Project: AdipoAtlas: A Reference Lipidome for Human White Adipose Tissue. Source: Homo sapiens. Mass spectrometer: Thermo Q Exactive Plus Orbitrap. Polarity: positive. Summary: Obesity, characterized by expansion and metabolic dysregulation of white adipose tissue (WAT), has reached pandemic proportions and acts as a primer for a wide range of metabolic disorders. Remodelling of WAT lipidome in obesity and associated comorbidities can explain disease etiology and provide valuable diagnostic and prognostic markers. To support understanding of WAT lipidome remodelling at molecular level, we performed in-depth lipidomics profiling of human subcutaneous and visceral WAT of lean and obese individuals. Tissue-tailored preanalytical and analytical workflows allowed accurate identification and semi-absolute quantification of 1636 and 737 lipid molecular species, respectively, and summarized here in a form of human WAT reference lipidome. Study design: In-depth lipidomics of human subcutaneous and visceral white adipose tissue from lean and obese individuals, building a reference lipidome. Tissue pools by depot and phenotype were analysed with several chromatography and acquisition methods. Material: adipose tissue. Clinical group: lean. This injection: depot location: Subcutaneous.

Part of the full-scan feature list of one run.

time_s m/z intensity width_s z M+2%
391 799.100 6.2e5 5 - -
391 802.633 6.0e5 4 1 -
391 786.552 5.2e5 4 - -
391 530.016 5.2e5 12 3 -
391 808.521 4.7e5 10 - -
391 786.543 3.0e5 4 - -
391 728.559 3.0e5 7 - -
391 791.557 2.9e5 5 2 -
391 826.668 3.0e5 6 - -
392 785.085 8.1e5 5 - -
392 1187.864 4.8e5 3 2 -
392 863.558 4.5e5 9 - -
392 778.535 1.4e6 8 - -
392 798.637 6.3e5 6 1 -
392 414.287 2.5e5 7 - -
393 399.770 1.3e6 8 - -
393 786.092 7.2e5 5 - -
393 793.067 4.1e5 5 - -
393 797.528 1.1e6 8 - -
393 1173.850 3.4e5 6 2 -
393 822.035 3.0e5 20 - -
394 864.570 1.0e6 8 1 -
394 770.568 2.2e6 9 2 -
394 1151.361 4.8e5 5 - -
394 545.025 4.4e5 5 - -
394 856.537 3.2e5 7 - -
394 858.552 3.1e5 11 1 -
394 1149.850 2.6e5 4 - -
394 791.053 2.6e5 7 - -
394 1165.374 2.4e5 4 - -
395 796.524 2.5e6 8 - -
395 398.762 1.2e6 9 2 -
395 862.554 1.1e6 7 - -
395 779.539 8.3e5 7 - -
395 189.640 6.0e5 7 - -
395 1160.341 3.6e5 6 2 -
395 1164.872 3.6e5 4 - -
395 553.701 3.3e5 9 3 -
395 1158.840 3.3e5 2 1 -
395 189.891 3.2e5 8 - -
395 876.526 2.5e5 7 - -
395 793.572 2.4e5 6 - -
396 782.060 2.0e6 5 1 -
396 400.271 1.0e6 7 - -
396 190.144 8.9e5 7 - -
396 781.051 7.2e5 6 - -
396 778.073 4.5e5 5 2 -
396 190.395 3.7e5 7 - -
396 778.551 5.8e5 7 2 -
396 1151.864 5.3e5 4 - -
396 1150.353 5.1e5 6 2 -
396 748.574 4.8e5 3 - -
396 800.652 3.8e5 7 - -
396 396.284 3.7e5 8 - -
396 520.795 3.0e5 4 - -
396 777.542 2.9e5 8 2 -
396 1158.365 2.7e5 4 2 -
396 789.544 2.6e5 4 - -
396 857.598 2.5e5 9 - -
396 766.535 2.4e5 7 - -
397 784.570 2.0e6 3 - -
397 791.568 6.9e5 5 1 -
397 821.535 3.0e5 3 - -
397 1152.366 2.5e5 6 - -
397 768.089 7.5e5 6 1 -
397 767.081 4.4e5 3 - -
397 773.082 3.7e5 11 - -
397 751.599 2.8e5 7 - -
397 1147.875 2.8e5 4 - -
397 1149.346 2.7e5 10 - -
397 569.045 2.4e5 19 - -
397 1148.339 2.3e5 5 - -
398 776.072 3.9e5 6 - -
398 752.520 9.5e5 6 1 -
398 489.314 6.4e5 6 2 -
398 774.586 5.6e5 3 - -
398 704.557 5.1e5 9 - -
398 767.541 3.5e5 6 2 -
398 712.525 3.4e5 4 - -
399 690.543 2.0e6 6 - -
399 744.554 1.9e6 8 - -
399 774.638 1.2e6 8 1 15
399 769.557 1.0e6 13 - -
399 214.084 4.7e5 10 - -
399 771.513 4.0e5 5 - -
399 766.572 1.7e6 7 1 -
399 758.062 8.0e5 5 - -
399 769.052 6.6e5 7 - -
399 1148.841 3.7e5 4 - -
399 765.063 3.6e5 4 - -
399 396.785 3.1e5 5 - -
399 183.136 2.8e5 5 - -
400 385.754 6.6e5 7 2 -
400 764.535 2.5e5 4 - -
400 745.558 1.3e6 7 - -
400 407.275 2.7e5 6 - -
401 691.546 7.3e5 6 - -
401 732.588 7.2e5 8 - -
401 759.069 7.1e5 6 - -
401 745.054 6.4e5 6 - -
401 756.044 5.9e5 6 - -
401 755.081 3.5e5 6 2 -
401 509.804 3.4e5 6 - -
401 1135.331 3.3e5 4 1 -
401 754.074 2.9e5 5 - -
401 844.049 2.6e5 12 - -
401 765.969 2.4e5 5 - -
401 718.539 2.1e6 5 1 -
401 184.073 1.9e6 17 - -
401 768.551 1.5e6 8 - -
401 772.525 1.4e6 6 1 22
401 165.051 9.2e5 7 - -
401 770.509 7.3e5 9 - -
401 183.640 6.2e5 5 - -
401 757.053 6.0e5 7 - -
401 765.543 5.9e5 5 2 -
401 754.044 4.9e5 4 - -
401 836.538 4.5e5 6 1 -
401 752.535 4.4e5 4 2 -
401 766.072 4.4e5 3 - -
401 798.562 2.8e5 5 - -
401 545.360 2.4e5 10 - -
401 183.891 2.4e5 5 - -
402 748.623 1.4e6 5 1 16
402 742.535 1.2e6 6 1 -
402 158.012 1.1e6 4 - -
402 770.061 8.5e5 10 - -
402 838.554 7.8e5 6 1 -
402 746.061 5.8e5 5 - -
402 323.181 4.3e5 6 - -
402 832.537 3.4e5 8 1 -
402 515.340 2.6e5 10 - -
402 740.520 2.5e5 5 - -
402 763.491 9.7e5 16 2 -
402 386.762 8.6e5 8 - -
402 808.020 8.0e5 26 1 -
402 726.505 5.9e5 6 - -
402 732.046 2.9e5 5 - -
402 1135.833 2.9e5 6 1 -
403 744.045 2.4e5 5 - -
403 430.228 6.0e5 6 - -
404 186.995 1.8e6 5 - -
404 807.518 1.3e6 12 - -
404 531.325 1.1e6 7 2 -
404 727.508 2.4e5 6 - -
404 392.780 2.4e5 11 - -
404 544.357 8.7e5 17 3 -
404 387.263 4.0e5 8 - -
404 744.494 3.2e5 9 1 -
405 291.084 1.5e6 5 1 -
405 560.036 3.5e5 2 - -
405 291.075 1.1e6 5 1 -
405 235.118 5.7e5 6 - -
405 706.573 4.2e5 6 - -
405 299.189 2.7e5 5 - -
406 159.970 2.4e6 64 - -
406 211.012 1.1e6 30 - -
406 692.522 6.1e5 6 1 -
406 232.120 3.9e5 58 - -
406 373.078 2.8e5 6 - -
406 313.066 8.6e5 7 1 -
406 379.095 7.1e5 4 - -
406 207.123 3.9e5 6 - -
406 800.022 3.6e5 8 - -
406 351.096 2.5e5 5 - -
407 496.304 2.5e6 21 - -
407 298.186 2.2e6 6 - -
407 692.559 1.4e6 5 1 12
407 830.033 5.9e5 33 - -
407 772.548 3.0e5 10 1 -
407 678.507 1.7e6 6 1 10
407 452.278 5.2e5 18 - -
407 776.580 4.8e5 8 1 -
407 153.114 3.8e5 6 - -
407 201.997 2.4e5 38 - -
408 324.699 4.3e5 7 2 -
408 700.489 3.0e5 6 1 -
408 239.978 2.8e5 48 - -
408 539.026 2.3e5 4 3 -
409 214.084 4.9e5 13 - -
409 354.715 4.4e5 6 - -
410 200.005 7.4e5 58 - -
410 282.950 4.2e5 41 - -
410 799.521 3.2e5 14 - -
410 178.144 2.7e5 7 - -
410 186.995 2.4e6 24 - -
410 202.994 6.3e5 54 - -
410 774.564 4.8e5 8 - -
410 487.299 3.9e5 6 2 -
410 156.042 3.9e5 7 - -
411 362.957 4.0e5 26 - -
411 280.954 1.0e6 48 - -
411 344.985 7.0e5 27 - -
413 247.004 3.1e5 32 - -
413 211.012 1.3e6 48 - -
413 496.806 1.1e6 26 - -
414 222.005 1.1e6 39 1 -
414 785.505 9.3e5 18 2 -
414 520.795 4.8e5 33 - -
414 843.547 2.8e5 18 2 -
414 509.804 2.6e5 33 2 -
414 158.154 7.7e5 63 - -
415 199.039 1.9e6 49 - -
415 198.989 7.2e5 46 - -
415 568.376 4.0e5 16 3 -
416 262.982 1.6e6 40 - -
416 214.085 5.6e5 15 - -
417 214.084 5.1e5 9 - -
417 530.016 3.0e5 21 - -
418 151.098 2.5e5 6 - -
418 158.973 9.9e5 29 - -
418 177.981 6.8e5 67 - -
418 217.050 3.7e5 35 - -
418 158.978 3.4e5 63 - -
418 453.293 3.0e5 7 2 -
418 201.072 2.7e5 33 - -
419 175.985 1.6e6 74 - -
419 176.023 6.5e5 49 - -
419 529.682 4.0e5 18 - -
420 171.149 5.4e5 75 1 -
420 523.273 2.5e5 29 - -
422 193.986 4.0e5 55 - -
422 511.328 4.9e5 6 2 -
424 559.033 9.5e5 31 3 -
424 198.951 4.6e5 49 - -
424 179.035 2.7e5 24 - -
426 474.291 6.6e5 20 - -
426 821.534 2.9e5 15 1 -
427 183.062 7.0e5 47 - -
427 829.532 6.7e5 32 1 -
427 166.084 4.4e5 6 - -
427 167.049 3.2e5 56 - -
427 189.073 2.8e5 37 - -
428 184.145 5.9e5 48 - -
429 553.338 6.3e5 6 2 -
429 542.808 5.7e5 29 1 -
429 474.255 4.4e5 5 1 -
429 233.915 2.7e5 22 1 -
429 531.817 2.7e5 22 - -
429 545.286 3.6e5 17 - -
429 315.964 2.5e5 44 - -
430 164.967 2.6e5 53 - -
431 162.969 5.2e5 72 - -
431 153.114 3.2e5 6 - -
431 223.097 3.0e5 38 - -
432 583.386 3.5e5 16 - -
432 521.297 2.6e5 26 - -
433 335.102 6.6e5 6 1 20
433 180.978 2.2e6 4 1 -
433 335.110 2.0e6 6 1 7
433 165.051 1.9e6 54 - -
433 357.092 5.5e5 6 1 -
433 678.471 2.3e5 4 - -
434 346.712 2.8e5 7 2 -
434 509.312 2.6e5 6 2 -
435 186.995 8.9e5 15 - -
436 170.129 4.5e5 43 - -
436 376.729 3.8e5 6 - -
436 583.052 3.4e5 12 - -
436 544.692 5.5e5 20 - -
436 808.522 3.3e5 17 - -
438 214.085 5.0e5 13 - -
438 398.202 4.0e5 9 1 -
438 433.296 3.3e5 5 2 -
438 214.084 5.6e5 9 - -
439 807.518 7.0e5 20 2 -
439 297.991 2.7e5 43 - -
439 543.310 2.7e5 29 - -
439 545.026 2.5e5 17 3 -
439 650.439 6.6e5 7 - -
439 403.157 2.8e5 9 - -
440 158.973 9.0e5 33 - -
440 177.055 5.4e5 70 1 -
440 418.739 2.5e5 15 2 -
441 427.327 9.8e5 7 2 -
441 651.443 2.6e5 7 1 -
442 851.545 5.3e5 15 2 -
442 837.682 1.8e6 9 1 13
443 475.306 3.6e5 8 2 -
443 853.656 3.8e5 8 1 -
445 787.669 1.3e6 7 1 -
445 573.708 8.3e5 39 3 -
445 568.376 3.1e5 17 3 -
445 759.638 2.8e5 9 1 -
446 789.684 2.7e6 9 1 15
446 204.134 4.2e5 6 - -
446 564.821 3.0e5 13 - -
447 803.700 5.4e5 10 1 13
447 818.720 4.0e5 12 1 -
447 533.341 3.3e5 6 1 -
449 761.653 2.3e6 8 1 13
449 839.700 5.0e5 10 1 -
450 496.304 8.5e5 17 1 -
450 731.606 4.2e5 10 1 -
450 849.624 3.9e5 6 1 -
450 442.228 3.2e5 7 - -
450 538.483 2.9e5 4 1 -
450 874.059 2.6e5 15 - -
450 755.604 5.1e5 7 1 -
451 184.073 4.2e5 4 - -
452 589.052 3.3e5 35 3 -
452 597.727 3.0e5 38 - -
452 836.167 2.4e5 9 - -
453 833.650 2.0e6 8 1 -
453 425.311 1.1e6 8 2 -
453 851.640 9.4e5 9 1 -
453 841.716 9.1e5 11 1 -
453 829.531 6.2e5 15 2 -
453 825.684 5.8e5 9 1 -
453 849.681 2.9e5 6 - -
454 827.700 2.6e6 9 - -
454 588.718 7.1e5 15 - -
454 435.306 6.2e5 10 - -
454 797.653 5.9e5 8 - -
454 831.651 2.4e5 6 2 -
454 598.062 2.9e5 11 - -
455 559.367 5.9e5 16 3 -
455 426.821 1.8e6 11 2 -
455 719.606 5.5e5 7 1 -
455 798.656 3.1e5 9 - -
455 418.832 2.7e5 9 - -
455 510.452 2.5e5 5 1 -
456 828.703 1.6e6 9 - -
456 821.650 5.6e5 9 1 -
456 833.159 5.3e5 6 - -
456 435.807 3.7e5 6 - -
456 575.351 3.1e5 5 2 -
456 911.653 3.0e5 10 1 -
456 203.419 2.7e5 9 - -
456 727.572 2.0e6 7 1 10
456 807.635 7.8e5 10 - -
457 783.638 1.3e6 9 - -
457 412.304 5.2e5 8 2 -
457 392.785 2.6e5 8 2 -
457 372.774 2.5e5 7 2 -
457 436.303 2.5e5 10 - -
457 418.331 4.2e5 10 - -
457 214.095 4.2e5 3 - -
457 778.610 2.6e5 8 2 -
458 372.272 5.7e5 8 - -
458 214.084 5.1e5 11 - -
459 217.089 4.6e5 80 - -
459 784.640 6.7e5 9 - -
459 808.638 4.5e5 9 - -
459 691.574 3.9e5 7 1 -
460 771.638 6.2e5 6 - -
460 873.557 3.3e5 9 - -
460 761.630 2.5e5 3 - -
460 455.309 2.3e5 5 2 -
461 389.302 4.0e5 7 2 -
461 159.030 2.9e5 69 - -
461 214.085 5.2e5 13 - -
461 420.319 2.9e5 10 - -
462 772.640 2.3e5 8 - -
462 809.651 2.2e6 16 1 -
462 737.640 1.2e6 6 - -
462 344.192 4.8e5 7 - -
462 779.603 3.1e5 6 1 -
462 397.787 2.4e5 5 - -
463 677.559 1.1e6 7 1 12
463 831.695 9.5e5 7 1 -
463 413.311 8.7e5 10 2 -
463 388.800 8.6e5 7 - -
463 838.686 5.1e5 10 1 -
463 823.666 6.1e5 10 1 -
463 399.798 3.6e5 7 - -
464 781.619 1.9e6 6 1 7
464 563.347 9.6e5 30 - -
464 829.716 5.5e5 12 1 13
464 427.328 4.2e5 8 2 -
464 433.825 3.9e5 9 2 -
464 795.635 2.9e5 7 1 -
464 553.830 2.8e5 5 - -
465 419.809 2.5e5 8 - -
465 797.593 2.5e5 6 1 -
465 743.606 3.0e5 5 1 -
465 825.624 2.9e5 8 1 -
466 745.622 2.7e6 6 1 11
466 165.051 1.3e6 8 - -
466 399.296 9.0e5 6 - -
466 588.383 7.0e5 34 - -
466 751.571 5.3e5 5 1 -
466 405.793 3.2e5 5 - -
466 778.609 2.9e5 7 - -
466 769.561 2.6e5 6 1 -
466 442.811 2.4e5 8 2 -
467 159.970 1.6e6 4 - -
467 158.013 1.3e6 10 - -
467 753.588 1.9e6 6 1 10
467 385.280 7.3e5 6 2 -
467 384.272 3.3e5 6 - -
468 454.389 6.1e5 5 1 -
468 563.848 3.2e5 9 - -
468 448.342 2.5e5 6 - -
468 386.238 4.9e5 5 1 -
468 364.166 3.0e5 4 - -
468 715.575 2.9e5 7 - -
468 737.066 2.9e5 3 2 -
468 385.144 2.6e5 4 - -
469 214.085 4.9e5 9 - -
